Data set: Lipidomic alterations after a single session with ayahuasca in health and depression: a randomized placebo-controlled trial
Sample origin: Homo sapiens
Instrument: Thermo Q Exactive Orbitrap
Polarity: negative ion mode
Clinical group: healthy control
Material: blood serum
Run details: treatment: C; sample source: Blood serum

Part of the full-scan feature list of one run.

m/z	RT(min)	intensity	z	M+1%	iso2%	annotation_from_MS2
133.0143	0.17	6.9e5	-	-	-	Malic acid, C4H6O5 [M-H]-
348.9026	0.18	8.8e5	1	15	12
270.9257	0.19	5.6e5	-	-	-
424.8563	0.36	5.3e5	-	-	-
348.8756	0.37	8.2e5	-	-	-
412.8740	0.38	8.4e5	1	20	51
235.9535	0.44	2.7e6	-	-	-
314.9292	0.44	1.2e6	-	-	-
295.9203	0.47	5.1e5	-	-	-
313.9310	0.50	6.2e6	-	-	-
391.9083	0.50	2.2e6	-	-	-
469.8854	0.50	6.4e5	-	-	-
392.9068	0.50	6.0e5	-	-	-
315.9274	0.52	6.7e5	-	-	-
373.8976	0.52	5.4e5	-	-	-
434.8613	0.56	5.6e5	1	29	-
380.0326	0.58	7.6e5	1	23	-
355.9779	0.58	5.7e5	-	-	-
468.2817	0.61	1.2e6	1	24	7
374.8946	0.68	6.9e5	-	-	-
146.9659	0.70	1.0e7	-	-	-
167.9317	0.70	2.1e6	-	-	-
169.9288	0.70	6.3e5	-	-	-
171.9811	0.73	4.7e5	-	-	-
196.9961	0.74	1.8e6	-	-	-
195.9998	0.74	7.9e5	-	-	-
172.9913	0.75	2.0e6	1	6	-
268.9015	0.75	1.3e6	-	-	-
441.2628	0.75	1.1e6	1	32	40
126.9050	0.75	1.1e6	-	-	-
280.9739	0.75	8.8e5	-	-	-
132.8679	0.75	8.6e5	-	-	-
289.9085	0.75	7.2e5	-	-	-
212.0023	0.75	6.9e5	-	-	-
290.9059	0.75	4.8e5	-	-	-
208.9346	0.76	3.2e7	-	-	-
286.9120	0.76	1.3e7	-	-	-
187.0070	0.76	1.3e7	1	7	4
210.9316	0.76	1.3e7	-	-	-
167.0208	0.76	7.4e6	1	4	-	C5H3N4O3-
288.9090	0.76	5.7e6	-	-	-
209.9342	0.76	3.2e6	1	8	34
139.0071	0.76	1.8e6	-	-	-	C3H7O4S-
287.9116	0.76	1.8e6	-	-	-
353.0136	0.76	1.6e6	1	23	39
116.9725	0.76	1.3e6	-	-	-
134.8947	0.76	6.4e5	-	-	-
212.9284	0.76	6.2e5	-	-	-
178.9632	0.76	6.2e5	-	-	-
252.9787	0.76	5.8e5	-	-	-
134.8651	0.76	5.2e5	-	-	-
154.9188	0.76	4.8e5	-	-	-
270.8985	0.76	4.5e5	-	-	-
364.8891	0.77	3.3e6	1	18	47
200.9452	0.77	8.2e5	-	-	-
442.8665	0.77	7.9e5	1	25	49
367.1584	0.77	5.2e5	1	19	-
118.9695	0.77	4.7e5	-	-	-
121.9441	0.80	5.9e5	-	-	-
119.9470	0.81	1.5e6	-	-	-
293.1760	0.88	3.0e6	1	17	-
141.0531	0.88	5.2e5	-	-	-
374.8945	0.91	8.2e5	1	24	-
314.9281	0.92	1.3e6	-	-	-
414.8870	0.92	5.2e5	1	22	-
215.0328	0.96	6.9e6	1	7	31
179.0561	0.96	1.7e6	1	7	-
242.0518	0.96	1.7e6	1	9	-	C6H12NO9-
142.0202	0.97	3.0e6	-	-	-
143.1077	0.97	1.7e6	-	-	-	C8H15O2-
387.0262	0.97	6.3e5	1	13	-
305.0234	0.98	1.8e6	1	10	-
141.0113	1.02	4.7e5	-	-	-
141.0116	1.02	4.5e5	-	-	-
435.2024	1.03	7.5e5	1	24	-
167.9317	1.08	3.0e6	-	-	-
477.2132	1.08	7.2e5	1	29	-
130.0874	1.16	8.8e5	1	7	-
179.0714	1.23	5.3e5	-	-	-
473.2182	1.40	5.5e5	1	32	-
156.9908	1.43	4.4e6	1	5	7
143.1077	1.45	1.4e6	-	-	-	C8H15O2-
445.1997	1.54	8.8e5	1	28	-
448.1743	1.55	1.5e6	1	22	-
421.1554	1.55	8.8e5	1	21	36
233.1034	1.57	8.6e5	-	-	-
355.9779	1.62	4.4e5	-	-	-
468.2817	1.74	8.3e5	-	-	-
391.9084	1.81	4.9e5	-	-	-
336.9641	1.90	7.4e5	1	13	-
418.9672	1.90	4.6e5	-	-	-
141.0170	1.91	1.3e8	1	5	1
223.0200	1.91	9.3e6	1	6	1
305.0232	1.91	8.9e6	1	8	2
127.0013	1.91	4.4e6	1	3	-
387.0263	1.91	3.9e6	1	11	-
254.9612	1.91	2.2e6	-	-	-
469.0292	1.91	1.1e6	1	12	-
396.9307	1.91	7.3e5	1	16	11
358.9459	1.91	6.0e5	1	13	-
291.0076	1.91	5.6e5	-	-	-
143.9913	1.91	4.9e5	-	-	-
381.0093	1.91	4.8e5	1	18	-
276.9431	1.91	4.8e5	-	-	-
373.0105	1.91	4.5e5	-	-	-
418.9131	1.92	4.5e5	1	21	-
146.9660	1.95	2.0e7	-	-	-
141.0611	1.95	4.5e5	-	-	-
143.1077	2.06	1.4e6	-	-	-	C8H15O2-
143.1077	2.31	1.3e6	-	-	-	C8H15O2-
233.9242	2.47	8.0e5	-	-	-
253.2174	2.48	4.8e5	1	17	-
292.9460	2.58	5.9e5	-	-	-
143.1077	2.66	1.4e6	-	-	-	C8H15O2-
303.2330	2.68	4.7e5	1	19	-
127.0013	2.73	1.3e6	-	-	-
142.0202	2.76	1.8e6	-	-	-
434.8614	2.80	4.6e5	-	-	-
292.8916	2.95	1.8e6	-	-	-
310.9022	2.97	1.9e6	-	-	-
279.2330	2.99	2.9e6	1	21	2
370.8688	2.99	7.8e5	-	-	-
169.9288	3.11	1.0e6	-	-	-
209.9690	3.11	4.7e5	-	-	-
142.0202	3.12	1.7e6	-	-	-
234.9215	3.12	6.1e5	-	-	-
361.1873	3.13	3.1e6	1	20	6
301.1661	3.13	2.9e6	1	14	7
352.9291	3.29	5.7e5	-	-	-
300.0096	3.32	5.3e5	-	-	-
286.9121	3.34	2.3e6	-	-	-
219.0070	3.34	7.9e5	-	-	-
216.9943	3.36	4.6e5	-	-	-
217.0390	3.37	6.5e5	1	9	-
202.9875	3.38	3.4e6	-	-	-
220.9959	3.38	1.5e6	-	-	-
187.0099	3.38	1.1e6	1	14	-
456.9955	3.38	8.1e5	-	-	-
216.9921	3.38	5.2e5	-	-	-
201.0256	3.39	2.6e7	1	10	14
374.9922	3.39	3.1e6	-	-	-
359.0148	3.39	2.3e6	1	21	13
254.9487	3.39	2.1e6	-	-	-
218.9992	3.39	5.1e5	-	-	-
236.9923	3.40	3.6e6	-	-	-
255.9487	3.40	4.3e5	-	-	-
283.0287	3.42	2.3e6	-	-	-
270.9262	3.42	6.0e5	-	-	-
238.9896	3.43	6.3e5	-	-	-
218.0063	3.44	4.7e6	-	-	-
313.9311	3.44	2.7e6	-	-	-
237.9925	3.44	6.5e5	1	14	-
364.8892	3.47	6.2e5	-	-	-
217.0140	3.47	5.2e5	-	-	-
210.9318	3.48	8.2e5	-	-	-
208.9347	3.50	2.1e6	-	-	-
391.9083	3.51	9.4e5	-	-	-
235.9536	3.64	1.3e6	-	-	-
288.9091	3.65	9.3e5	-	-	-
346.8787	3.68	4.7e5	-	-	-
361.2596	3.79	5.4e5	1	22	-	C19H37O6-
355.9779	3.81	4.8e5	-	-	-
256.2365	3.99	1.5e6	1	9	-
281.2487	4.42	6.6e6	1	17	2
816.5769	4.70	4.8e5	-	-	-
167.9317	4.94	3.3e6	-	-	-
389.2912	5.21	3.0e6	1	25	3
695.3124	5.22	1.0e6	1	36	10
127.0013	5.37	1.3e6	-	-	-
441.2631	5.42	7.8e6	1	24	38
112.9857	5.42	1.4e6	-	-	-
519.2791	5.42	1.2e6	1	27	-
540.3216	5.42	7.8e5	1	35	13
489.2478	5.42	7.8e5	1	39	49
618.2991	5.42	4.5e5	1	30	-
389.2911	5.43	7.0e7	1	24	3
365.2465	5.43	6.4e6	1	21	31
375.2754	5.43	1.5e6	1	21	-
353.0138	5.43	6.8e5	1	28	43
380.0327	5.43	5.1e5	1	24	14
578.3465	5.60	6.0e5	1	32	-
169.9288	5.78	9.8e5	-	-	-
284.2678	5.86	1.7e6	1	11	-
143.1077	5.94	1.4e6	-	-	-	C8H15O2-
540.3213	6.13	6.0e5	1	40	-
143.1077	6.28	1.4e6	-	-	-	C8H15O2-
554.3465	7.02	1.6e6	1	31	6
417.3224	7.09	1.8e6	1	25	6	C23H45O6-
540.3208	7.11	5.2e5	1	40	-
143.1077	7.22	1.5e6	-	-	-	C8H15O2-
540.3214	7.32	7.7e5	1	37	-
417.3223	7.45	4.2e7	1	25	4
403.3066	7.45	1.2e6	1	24	-
393.2780	7.47	3.4e6	1	23	35
546.2592	8.00	2.0e6	-	-	-
762.5852	8.01	9.0e5	-	-	-
547.2614	8.04	7.4e5	-	-	-
519.2401	8.14	1.5e6	-	-	-
761.5817	8.15	1.9e6	-	-	-
844.6082	8.15	9.1e5	-	-	-
689.5583	8.16	1.2e6	-	-	-
683.5945	8.16	1.1e6	-	-	-
816.5767	8.16	6.5e5	-	-	-
843.5941	8.16	6.1e5	-	-	-
686.5690	8.16	5.7e5	-	-	-
659.5500	8.16	5.1e5	1	46	-
775.6141	8.16	5.0e5	-	-	-
778.5874	8.16	4.8e5	-	-	-
662.5285	8.16	4.4e5	-	-	-
521.2372	8.19	6.8e5	-	-	-
279.9181	8.22	4.4e5	-	-	-
137.0275	8.26	4.5e5	-	-	-
842.5923	8.27	9.0e5	-	-	-
520.2415	8.27	5.2e5	-	-	-
845.6117	8.27	5.0e5	1	76	-
468.2819	8.28	4.1e7	1	29	5
489.2475	8.28	1.9e6	1	32	45
775.6137	8.28	1.4e6	1	61	19
816.5763	8.28	7.2e5	1	49	-
778.5873	8.28	5.6e5	1	58	-
840.5765	8.30	5.0e5	1	55	-
471.2821	8.31	6.6e5	-	-	-
279.9178	8.35	5.3e5	-	-	-
443.2472	8.46	1.9e6	1	24	13
437.2767	8.52	5.7e5	-	-	-
407.2827	8.52	4.6e5	-	-	-
389.3094	8.53	9.5e6	-	-	-
547.3132	8.53	8.0e5	-	-	-
465.0412	8.54	4.5e5	1	39	-
311.2956	8.55	4.9e5	-	-	-
375.2937	8.55	4.5e5	-	-	-
390.3126	8.57	2.3e6	1	16	-
459.3282	8.58	5.5e5	-	-	-
661.5261	8.64	1.0e6	-	-	-	C37H73O9-
483.2637	8.64	8.7e5	-	-	-
775.6142	8.64	5.8e5	-	-	-
776.6160	8.64	4.9e5	-	-	-
684.5974	8.64	4.3e5	-	-	-
445.3535	8.66	1.3e6	1	30	-
531.2851	8.71	4.4e5	-	-	-
405.2862	8.72	7.4e6	-	-	-
112.9857	8.72	2.3e6	-	-	-
520.2820	8.72	1.3e6	-	-	-
465.3519	8.72	6.9e5	-	-	-
662.5288	8.72	6.2e5	-	-	-
465.3423	8.75	1.8e6	1	33	-
396.3481	8.75	5.2e5	-	-	-
451.2922	8.76	1.6e7	-	-	-
465.5726	8.76	4.8e5	1	39	-
885.5508	8.77	8.2e5	1	51	-
143.1077	8.83	1.8e6	-	-	-	C8H15O2-
853.5891	8.87	8.5e5	1	66	-
543.2296	8.87	6.7e5	1	41	-
442.2656	8.88	7.5e6	-	-	-
591.2800	8.88	5.1e6	-	-	-
519.2792	8.88	3.7e6	-	-	-
593.2771	8.88	2.6e6	-	-	-
689.5582	8.88	1.8e6	1	51	-
775.6136	8.88	1.1e6	1	63	27
539.3253	8.88	8.0e5	-	-	-
365.2664	8.88	6.9e5	-	-	-
585.3314	8.88	6.3e5	-	-	-
693.2475	8.88	5.3e5	-	-	-
778.5872	8.88	5.0e5	1	63	-
493.3387	8.89	4.6e6	-	-	-
479.3226	8.89	1.1e6	-	-	-
469.3113	8.91	6.2e5	-	-	-
697.3272	8.91	4.4e5	-	-	-
441.2633	8.92	2.5e7	-	-	-
443.2599	8.92	1.1e7	1	24	5
452.2951	8.92	4.3e6	-	-	-
543.2849	8.92	2.6e6	1	43	-
495.3373	8.92	4.6e5	-	-	-
465.3350	8.93	1.3e6	-	-	-
556.3046	8.93	9.9e5	-	-	-
507.4780	8.99	6.2e5	-	-	-
639.2644	8.99	6.1e5	-	-	-
480.3253	8.99	5.1e5	-	-	-
453.2890	9.01	1.1e6	-	-	-
465.3076	9.03	2.8e8	1	34	7
406.2891	9.03	2.0e6	-	-	-
494.3416	9.03	1.9e6	-	-	-
594.2789	9.03	1.1e6	-	-	-
603.2512	9.03	8.8e5	-	-	-
564.3447	9.03	6.6e5	1	36	-
279.9180	9.05	4.7e5	-	-	-
465.2802	9.07	1.3e6	1	37	-
615.2723	9.07	5.9e5	-	-	-
137.0275	9.07	4.5e5	-	-	-
864.5767	9.15	3.5e6	-	-	-	PC 38:6, C46H80NO8P [M+CH3COO]-
509.3594	9.15	5.0e5	-	-	-
870.6237	9.15	5.0e5	-	-	-
866.5833	9.16	4.9e5	1	40	-
865.5800	9.21	1.7e6	-	-	-
137.0275	9.26	4.5e5	-	-	-
601.3089	9.29	8.7e5	-	-	-
775.6141	9.29	6.0e5	1	74	-
615.3243	9.30	1.1e7	-	-	-
555.3031	9.30	2.4e6	-	-	-
617.3233	9.30	2.2e6	1	29	-
592.2819	9.30	2.0e6	-	-	-
619.3003	9.30	2.0e6	-	-	-
557.3008	9.30	5.0e5	1	58	-
595.2763	9.30	4.9e5	-	-	-
641.2620	9.30	4.5e5	-	-	-
496.3129	9.33	8.0e5	-	-	-
465.3352	9.33	4.5e5	-	-	-
616.3262	9.36	4.6e6	-	-	-
137.0275	9.86	4.6e5	-	-	-
618.2991	9.94	4.8e6	-	-	-
669.2964	9.94	1.6e6	-	-	-
620.2978	9.94	9.5e5	1	31	-
641.2622	9.94	4.3e5	-	-	-
840.5767	9.96	5.5e6	1	56	-
667.6001	9.98	2.6e6	1	44	-
670.5746	9.98	1.0e6	1	43	12
643.5554	9.98	7.7e5	-	-	-
582.3777	10.00	4.7e5	1	43	-
842.5834	10.03	9.4e5	1	27	-
670.2981	10.04	7.1e5	-	-	-
549.5257	10.11	4.8e5	1	49	-
510.3292	10.15	1.8e6	1	35	12
377.0583	10.15	8.3e5	-	-	-
484.3130	10.16	4.6e5	-	-	-
507.3544	10.20	1.6e7	1	34	7
485.3065	10.20	5.4e5	-	-	-
137.0274	10.20	4.6e5	-	-	-
483.3101	10.22	1.3e6	-	-	-
318.0367	10.23	4.5e5	-	-	-
380.0330	10.25	4.6e5	-	-	-
367.3583	10.27	7.6e5	-	-	-
317.0370	10.28	1.6e6	-	-	-
868.6082	10.28	1.2e6	-	-	-	PC 38:4, C46H84NO8P [M+CH3COO]-
869.6116	10.34	6.0e5	-	-	-
286.9122	10.35	1.2e6	-	-	-
288.9092	10.36	5.1e5	-	-	-
370.8690	10.38	5.7e5	-	-	-
997.8294	10.39	8.4e5	1	62	22
615.2706	10.39	7.6e5	-	-	-
254.9488	10.40	1.6e6	-	-	-
406.2891	10.40	8.1e5	-	-	-
743.2953	10.40	7.1e5	1	52	-
173.9575	10.41	8.9e5	-	-	-
232.9791	10.41	8.1e5	-	-	-
155.9470	10.41	5.1e5	-	-	-
311.9018	10.41	4.6e5	-	-	-
310.9023	10.42	1.8e6	-	-	-
374.8947	10.42	1.4e6	-	-	-
965.8515	10.42	1.4e6	1	72	24
292.8918	10.43	1.9e6	-	-	-
233.9243	10.43	1.0e6	-	-	-
941.8065	10.43	6.4e5	1	55	39
803.2628	10.43	5.7e5	-	-	-
174.9548	10.43	5.7e5	-	-	-
355.0108	10.43	4.5e5	-	-	-
270.9262	10.45	8.8e5	-	-	-
234.9217	10.45	6.4e5	-	-	-
172.9579	10.46	8.0e6	-	-	-
238.9897	10.46	4.6e5	-	-	-
141.0112	10.46	4.5e5	-	-	-
801.2646	10.47	9.2e5	1	64	-
591.5728	10.47	9.2e5	1	43	-
741.2972	10.47	9.1e5	1	76	-
353.0138	10.47	8.1e5	-	-	-
768.3159	10.47	5.8e5	-	-	-
465.2733	10.47	5.7e5	-	-	-
537.3128	10.47	4.7e5	-	-	-
392.9055	10.47	4.6e5	-	-	-
452.2951	10.48	2.1e6	-	-	-
542.3194	10.48	1.8e6	1	34	-
525.3302	10.48	1.1e6	-	-	-
675.2918	10.48	6.8e5	1	59	27
541.3478	10.48	6.5e5	-	-	-
765.2873	10.48	6.4e5	-	-	-
544.2871	10.48	5.7e5	-	-	-
543.2304	10.48	5.6e5	-	-	-
643.3557	10.48	5.5e5	-	-	-
635.3248	10.48	4.5e5	-	-	-
657.3717	10.49	2.1e6	1	59	23
660.3464	10.49	9.8e5	1	47	-
673.3488	10.49	7.9e5	-	-	-
687.3098	10.49	7.3e5	1	58	-
412.8957	10.49	6.6e5	-	-	-
561.2876	10.49	6.0e5	-	-	-
519.2794	10.51	2.4e6	1	32	-
336.9645	10.51	5.7e5	-	-	-
537.3472	10.52	1.2e8	1	43	13
540.3217	10.52	1.7e7	1	42	-
441.2633	10.52	1.6e7	1	27	38
513.3026	10.52	1.1e7	1	31	39
523.3315	10.52	9.5e6	1	40	-
451.2922	10.52	7.5e6	-	-	-
232.9247	10.52	5.7e6	-	-	-
389.3095	10.52	5.3e6	-	-	-
477.3258	10.52	3.7e6	1	40	-
591.3185	10.52	2.8e6	1	38	-
236.9924	10.52	2.4e6	-	-	-
208.9347	10.52	1.8e6	-	-	-
470.2795	10.52	1.2e6	1	31	-
396.9310	10.52	1.1e6	-	-	-
